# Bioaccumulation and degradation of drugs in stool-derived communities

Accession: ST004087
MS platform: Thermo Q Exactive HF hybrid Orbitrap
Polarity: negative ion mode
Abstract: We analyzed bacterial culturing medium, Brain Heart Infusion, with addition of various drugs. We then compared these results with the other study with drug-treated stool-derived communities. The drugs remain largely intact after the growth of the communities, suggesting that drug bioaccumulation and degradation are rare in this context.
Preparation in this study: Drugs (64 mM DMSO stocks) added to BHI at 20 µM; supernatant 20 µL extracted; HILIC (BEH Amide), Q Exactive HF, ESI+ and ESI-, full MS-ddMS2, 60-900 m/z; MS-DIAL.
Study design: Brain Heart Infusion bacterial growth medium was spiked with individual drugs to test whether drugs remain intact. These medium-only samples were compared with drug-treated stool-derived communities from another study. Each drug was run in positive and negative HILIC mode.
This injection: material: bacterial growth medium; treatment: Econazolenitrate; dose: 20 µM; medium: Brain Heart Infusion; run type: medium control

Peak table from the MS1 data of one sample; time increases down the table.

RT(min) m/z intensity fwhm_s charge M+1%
0.58 182.009 6.5e5 5 - -
0.58 174.059 3.6e5 6 - -
0.58 257.984 3.1e5 3 - -
0.58 143.051 2.2e5 4 - -
0.58 179.046 1.7e5 4 - -
0.58 227.092 1.5e5 3 - -
0.58 189.113 1.5e5 3 - -
0.58 286.141 1.4e5 6 - -
0.58 209.082 1.3e5 7 - -
0.59 260.970 1.1e6 3 - -
0.59 229.033 8.7e5 3 - -
0.59 197.045 7.5e5 7 - -
0.59 257.114 7.2e5 5 - -
0.59 159.066 5.4e5 4 - -
0.59 279.109 3.8e5 3 - -
0.59 207.051 2.8e5 5 - -
0.59 274.093 2.6e5 6 - -
0.59 147.044 2.6e5 4 - -
0.59 199.072 2.3e5 3 - -
0.59 224.056 2.3e5 4 - -
0.59 278.104 1.9e5 6 - -
0.59 199.978 1.7e5 4 - -
0.59 245.007 1.7e5 2 - -
0.59 216.124 1.6e5 11 - -
0.59 250.942 1.6e5 2 - -
0.59 171.066 1.6e5 5 - -
0.59 326.209 1.5e5 6 - -
0.59 217.072 1.4e5 6 - -
0.59 71.049 1.3e5 3 - -
0.60 61.987 1.4e6 1 - -
0.60 142.033 1.1e6 4 - -
0.60 323.099 6.3e5 2 - -
0.60 202.072 3.2e5 6 - -
0.60 249.153 3.1e5 4 - -
0.60 244.029 2.7e5 4 - -
0.60 377.018 2.6e5 2 - -
0.60 301.974 2.5e5 3 - -
0.60 127.000 2.4e5 5 - -
0.60 345.081 2.1e5 2 - -
0.60 184.043 2.1e5 5 - -
0.60 333.028 2.1e5 3 - -
0.60 168.066 2.1e5 4 - -
0.60 245.096 1.9e5 5 - -
0.60 334.151 1.7e5 2 - -
0.60 170.045 1.5e5 4 - -
0.60 175.097 1.5e5 3 - -
0.60 290.161 1.4e5 3 - -
0.60 197.022 1.4e5 2 - -
0.60 295.130 1.3e5 6 - -
0.61 382.199 1.5e6 6 1 22
0.61 186.023 1.3e6 4 - -
0.61 220.098 6.6e5 6 1 16
0.61 295.086 5.0e5 2 - -
0.61 303.156 4.2e5 6 - -
0.61 272.093 3.1e5 10 - -
0.61 212.039 2.6e5 5 - -
0.61 108.045 2.6e5 6 - -
0.61 451.293 2.4e5 6 1 26
0.61 421.162 1.7e5 3 - -
0.61 303.139 1.6e5 6 - -
0.61 305.115 1.2e6 6 1 20
0.61 257.151 1.1e6 6 1 14
0.61 228.034 5.5e5 6 - -
0.61 202.965 5.3e5 2 - -
0.61 180.981 4.6e5 7 - -
0.61 171.027 3.6e5 3 - -
0.61 128.071 3.1e5 7 - -
0.61 198.077 3.0e5 7 - -
0.61 241.029 2.5e5 4 - -
0.61 240.086 2.5e5 6 - -
0.61 180.030 2.2e5 5 - -
0.61 123.019 2.1e5 4 - -
0.61 283.167 2.0e5 7 - -
0.61 185.962 1.9e5 3 - -
0.61 264.019 1.7e5 10 - -
0.61 345.203 1.5e5 3 - -
0.61 239.015 1.5e5 20 - -
0.61 363.157 1.5e5 6 - -
0.61 535.256 1.4e5 4 - -
0.62 78.985 2.5e5 4 - -
0.62 286.091 1.7e5 4 - -
0.62 318.028 1.7e5 4 - -
0.62 371.144 1.4e5 6 - -
0.62 111.957 1.3e5 5 - -
0.63 125.024 4.1e5 5 - -
0.63 206.997 2.5e5 5 - -
0.63 288.109 2.4e5 3 - -
0.63 293.097 2.2e5 6 - -
0.63 208.856 2.0e5 8 - -
0.63 189.858 1.1e6 8 - -
0.63 139.051 8.3e5 4 - -
0.63 144.045 8.1e5 5 - -
0.63 334.162 4.9e5 4 1 17
0.63 178.965 2.8e5 3 - -
0.63 349.137 2.5e5 4 - -
0.63 445.194 2.3e5 3 - -
0.63 257.076 1.9e5 3 - -
0.63 191.855 1.9e5 7 - -
0.63 141.867 1.8e5 8 - -
0.63 185.865 1.4e5 7 - -
0.64 320.146 1.3e6 4 1 13
0.64 235.093 3.5e5 3 - -
0.64 352.009 2.9e5 3 - -
0.64 103.919 2.4e5 2 - -
0.64 334.126 1.5e5 5 - -
0.64 366.134 1.3e5 7 - -
0.65 263.850 3.6e5 5 - -
0.65 411.131 3.4e5 7 1 39
0.65 139.039 1.8e5 6 - -
0.65 394.141 1.7e5 7 - -
0.65 255.822 1.3e5 7 - -
0.66 131.034 1.1e6 3 - -
0.66 145.050 8.2e5 3 - -
0.66 224.909 7.4e5 5 - -
0.66 103.919 3.9e5 2 - -
0.66 186.897 3.4e5 6 - -
0.66 122.893 2.8e5 6 - -
0.66 249.922 1.6e5 6 - -
0.67 61.997 6.8e5 6 - -
0.67 195.935 6.0e5 5 - -
0.67 61.979 5.0e5 4 - -
0.67 366.152 3.7e5 6 - -
0.67 231.943 2.0e5 5 - -
0.67 204.932 1.4e5 6 - -
0.67 322.105 1.3e5 5 - -
0.68 168.886 9.1e5 6 - -
0.68 290.869 7.8e5 4 - -
0.68 245.895 7.4e5 5 - -
0.68 207.918 6.2e5 5 - -
0.68 264.088 5.7e5 5 1 14
0.68 320.110 4.6e5 6 - -
0.68 306.131 4.3e5 7 - -
0.68 204.070 2.5e5 7 - -
0.68 149.912 2.4e5 5 - -
0.68 163.928 2.3e5 5 - -
0.68 364.173 1.7e5 4 - -
0.68 193.910 1.6e5 5 - -
0.68 129.975 1.5e5 5 - -
0.68 210.854 1.4e5 8 - -
0.68 114.055 9.4e5 8 - -
0.68 212.884 6.3e5 6 - -
0.68 240.902 4.2e5 5 - -
0.68 213.916 3.9e5 5 - -
0.68 162.939 3.5e5 6 - -
0.68 170.884 3.4e5 5 - -
0.68 292.896 2.9e5 5 - -
0.68 388.136 2.6e5 5 - -
0.68 60.475 2.3e5 5 - -
0.68 141.055 1.8e5 3 - -
0.68 308.966 1.8e5 5 - -
0.68 337.957 1.4e5 3 - -
0.69 230.103 1.4e6 5 - -
0.69 248.922 1.3e6 7 - -
0.69 124.040 1.2e6 6 1 9
0.69 102.985 5.8e5 3 - -
0.69 337.993 4.7e5 5 - -
0.69 103.919 4.1e5 2 - -
0.69 232.028 3.5e5 7 - -
0.69 349.116 3.1e5 5 - -
0.69 121.076 2.7e5 3 - -
0.69 60.474 2.4e5 5 - -
0.69 167.931 1.9e5 9 - -
0.69 404.105 1.8e5 7 - -
0.69 184.007 1.8e5 4 - -
0.69 389.204 1.3e5 4 - -
0.70 239.067 1.2e6 2 1 10
0.70 153.019 2.6e5 4 - -
0.70 364.137 1.4e5 7 - -
0.70 368.146 1.4e5 6 - -
0.70 256.065 1.3e5 6 - -
0.70 149.027 8.8e5 7 - -
0.70 194.093 2.4e5 6 - -
0.70 126.055 2.3e5 5 - -
0.70 351.918 1.7e5 5 - -
0.71 265.104 1.0e6 5 1 10
0.71 168.041 5.8e5 2 - -
0.71 190.050 5.3e5 8 - -
0.71 221.078 3.8e5 5 - -
0.71 278.068 3.3e5 5 - -
0.71 269.078 3.3e5 4 - -
0.71 362.157 2.2e5 5 - -
0.71 63.992 2.2e5 6 - -
0.71 172.007 2.1e5 10 - -
0.71 227.140 2.0e5 12 - -
0.71 290.009 1.9e5 6 - -
0.71 231.107 1.8e5 5 - -
0.71 253.047 1.8e5 5 - -
0.71 249.849 1.7e5 3 - -
0.71 385.993 1.7e5 3 - -
0.71 272.076 1.6e5 4 - -
0.71 343.126 1.5e5 5 - -
0.71 417.199 1.5e5 6 - -
0.71 222.830 1.4e5 4 - -
0.71 316.102 1.4e5 9 - -
0.71 111.008 1.3e5 5 - -
0.71 62.984 1.3e5 5 - -
0.71 360.141 1.3e5 6 - -
0.72 68.995 1.5e6 7 - -
0.72 128.017 5.7e5 6 - -
0.72 89.040 4.8e5 3 - -
0.72 91.028 2.3e5 2 - -
0.72 255.062 2.3e5 4 - -
0.72 352.118 2.1e5 6 - -
0.72 299.088 2.0e5 4 - -
0.72 102.055 1.6e5 2 - -
0.72 174.001 1.5e5 2 - -
0.72 257.819 1.5e5 6 - -
0.72 207.062 1.4e5 2 - -
0.72 187.042 1.2e6 2 - -
0.72 90.027 1.0e6 2 - -
0.72 188.949 8.6e5 3 - -
0.72 375.189 8.2e5 6 1 17
0.72 89.008 8.2e5 2 - -
0.72 157.011 4.8e5 3 - -
0.72 186.045 3.0e5 2 - -
0.72 405.199 2.9e5 5 - -
0.72 89.026 2.3e5 2 - -
0.72 89.027 2.2e5 2 - -
0.72 349.902 2.1e5 3 - -
0.72 243.060 2.1e5 4 - -
0.72 179.001 2.0e5 5 - -
0.72 144.959 1.9e5 3 - -
0.72 306.094 1.8e5 5 - -
0.73 292.115 4.6e5 3 - -
0.73 209.066 3.8e5 3 - -
0.73 320.074 3.4e5 4 - -
0.73 362.993 2.4e5 2 - -
0.73 590.247 1.8e5 6 - -
0.73 280.130 1.7e5 4 - -
0.73 111.008 1.5e5 2 - -
0.73 289.121 1.3e5 3 - -
0.73 254.013 1.3e5 3 - -
0.74 184.061 1.5e6 5 1 10
0.74 218.013 9.7e5 3 - -
0.74 89.039 5.6e5 3 - -
0.74 175.061 5.1e5 10 - -
0.74 216.056 4.2e5 3 - -
0.74 527.252 4.1e5 5 1 38
0.74 89.009 2.8e5 3 - -
0.75 172.061 1.5e6 3 1 10
0.75 131.034 1.2e6 2 - -
0.75 250.072 6.8e5 5 - -
0.75 125.035 5.5e5 4 - -
0.75 175.097 4.0e5 3 - -
0.75 268.060 3.8e5 3 - -
0.75 184.097 3.7e5 3 - -
0.75 286.120 2.6e5 6 - -
0.75 332.125 2.5e5 6 - -
0.75 159.007 2.3e5 7 - -
0.75 190.017 2.2e5 6 - -
0.75 249.098 2.2e5 3 - -
0.75 112.040 2.1e5 4 - -
0.75 99.008 1.8e5 7 - -
0.75 291.200 1.8e5 7 - -
0.75 170.045 1.7e5 6 - -
0.75 242.093 1.5e5 3 - -
0.75 119.034 1.4e6 5 - -
0.75 94.994 1.1e6 5 - -
0.75 246.067 6.0e5 3 - -
0.75 71.013 4.3e5 4 - -
0.75 155.011 3.6e5 3 - -
0.75 342.172 1.8e5 5 - -
0.75 297.145 1.6e5 7 - -
0.75 317.078 1.3e5 4 - -
0.76 163.039 1.3e6 5 1 10
0.76 290.034 3.9e5 5 - -
0.76 303.125 3.4e5 3 - -
0.76 152.035 2.5e5 6 - -
0.76 277.184 2.1e5 8 - -
0.76 386.198 1.8e5 3 - -
0.76 305.216 1.4e5 10 - -
0.77 245.093 4.9e5 4 1 17
0.77 147.026 3.5e5 3 - -
0.77 216.930 3.5e5 3 - -
0.77 411.103 3.1e5 4 - -
0.77 145.031 1.8e5 10 - -
0.77 162.838 1.6e5 13 - -
0.77 91.054 1.6e5 4 - -
0.77 193.054 1.3e5 2 - -
0.77 250.109 7.4e5 4 1 14
0.77 87.044 7.2e5 3 - -
0.77 138.055 3.7e5 11 - -
0.77 230.960 1.9e5 3 - -
0.78 267.099 1.5e6 3 1 17
0.78 174.077 1.4e6 3 1 12
0.78 253.002 1.4e6 3 - -
0.78 237.041 3.0e5 3 - -
0.78 173.056 2.3e5 2 - -
0.78 345.135 2.0e5 4 - -
0.78 160.841 1.8e5 7 - -
0.78 315.156 1.5e5 4 - -
0.78 241.029 1.4e5 5 - -
0.78 281.115 1.3e5 6 - -
0.79 251.070 6.3e5 5 - -
0.79 201.088 6.1e5 5 - -
0.79 496.283 3.2e5 3 - -
0.79 358.168 3.1e5 2 - -
0.79 246.078 2.8e5 6 - -
0.79 113.006 2.6e5 13 - -
0.79 134.864 1.7e5 10 - -
0.79 245.049 1.3e5 5 - -
0.79 222.937 1.3e5 4 - -
0.79 376.157 1.0e6 3 1 27
0.79 84.950 9.8e5 7 - -
0.79 255.135 6.1e5 4 - -
0.79 370.016 2.8e5 4 - -
0.79 317.125 2.7e5 3 - -
0.79 297.075 2.5e5 5 - -
0.79 229.083 2.4e5 7 - -
0.79 491.251 2.4e5 3 - -
0.79 441.168 2.2e5 4 - -
0.79 240.088 2.2e5 4 - -
0.79 394.198 2.1e5 4 - -
0.79 260.078 2.0e5 5 - -
0.79 154.050 2.0e5 6 - -
0.79 375.147 1.7e5 5 - -
0.79 213.022 1.6e5 5 - -
0.79 343.924 1.4e5 4 - -
0.79 345.921 1.4e5 5 - -
0.79 61.988 1.3e5 2 - -
0.80 196.061 1.5e6 5 1 12
0.80 309.101 1.3e6 3 1 12
0.80 389.154 7.7e5 3 1 19
0.80 219.059 7.1e5 3 1 16
0.80 153.041 6.9e5 4 - -
0.80 232.119 5.6e5 3 - -
0.80 362.141 4.8e5 2 1 40
0.80 197.056 4.3e5 2 - -
0.80 324.010 4.0e5 5 1 24
0.80 208.061 3.9e5 6 - -
0.80 366.166 3.9e5 2 - -
0.80 248.060 3.6e5 5 - -
0.80 156.030 3.6e5 2 - -
0.80 111.014 3.5e5 2 3 30
0.80 184.080 3.2e5 4 - -
0.80 467.097 3.0e5 3 - -
0.80 233.012 2.9e5 6 - -
0.80 189.040 2.9e5 7 - -
0.80 232.931 2.7e5 5 - -
0.80 195.077 2.6e5 4 - -
0.80 266.115 2.6e5 4 - -
0.80 184.078 2.3e5 4 - -
0.80 169.017 2.0e5 3 - -
0.80 290.107 1.9e5 7 - -
0.80 187.061 1.8e5 2 - -
0.80 217.091 1.7e5 7 - -
0.80 239.104 1.3e5 7 - -
0.80 311.125 1.3e5 6 - -
0.81 329.013 6.1e5 6 - -
0.81 328.157 4.9e5 3 - -
0.81 325.141 3.4e5 5 - -
0.81 283.007 3.4e5 3 - -
0.81 227.089 3.1e5 4 - -
0.81 509.209 2.9e5 4 - -
0.81 420.182 2.5e5 3 - -
0.81 182.388 2.3e5 3 - -
0.81 183.780 2.2e5 4 - -
0.81 214.072 1.8e5 13 - -
0.81 274.093 1.7e5 12 - -
0.81 285.146 1.6e5 7 - -
0.81 289.141 1.5e5 8 - -
0.81 94.029 1.3e5 4 - -
0.82 480.172 1.0e6 3 1 30
0.82 374.144 1.0e6 4 - -
0.82 301.141 9.7e5 5 1 16
0.82 331.156 8.3e5 2 - -
0.82 295.109 5.8e5 3 - -
0.82 410.209 3.6e5 2 - -
0.82 257.078 3.3e5 4 - -
0.82 269.151 3.2e5 3 - -
0.82 269.114 2.6e5 10 - -
0.82 413.209 2.4e5 2 - -
0.82 372.183 2.3e5 4 - -
0.82 232.028 2.0e5 3 - -
0.82 157.050 1.9e5 3 - -
0.82 439.256 1.7e5 10 - -
0.82 234.044 1.6e5 3 - -
0.82 252.037 1.6e5 5 - -
0.82 427.225 1.5e5 3 - -
0.82 110.691 1.5e5 3 - -
0.82 335.126 1.5e5 6 - -
0.82 376.064 1.4e5 3 - -
0.82 243.135 7.4e5 5 - -
0.82 283.130 7.1e5 7 - -
0.82 194.045 5.4e5 5 - -
0.82 246.991 3.0e5 3 - -
0.82 334.056 2.5e5 5 - -
0.82 149.024 2.5e5 5 - -
0.82 133.050 2.2e5 12 - -
0.82 274.130 2.0e5 9 - -
0.82 354.082 2.0e5 4 - -
0.82 154.087 1.8e5 5 - -
0.82 179.038 1.6e5 5 - -
0.82 263.035 1.6e5 4 - -
0.82 446.292 1.4e5 4 - -
0.82 260.114 1.3e5 5 - -
0.83 216.087 1.4e6 7 - -
0.83 151.006 8.8e5 5 - -
0.83 112.016 5.8e5 3 - -
0.83 287.125 5.1e5 13 - -
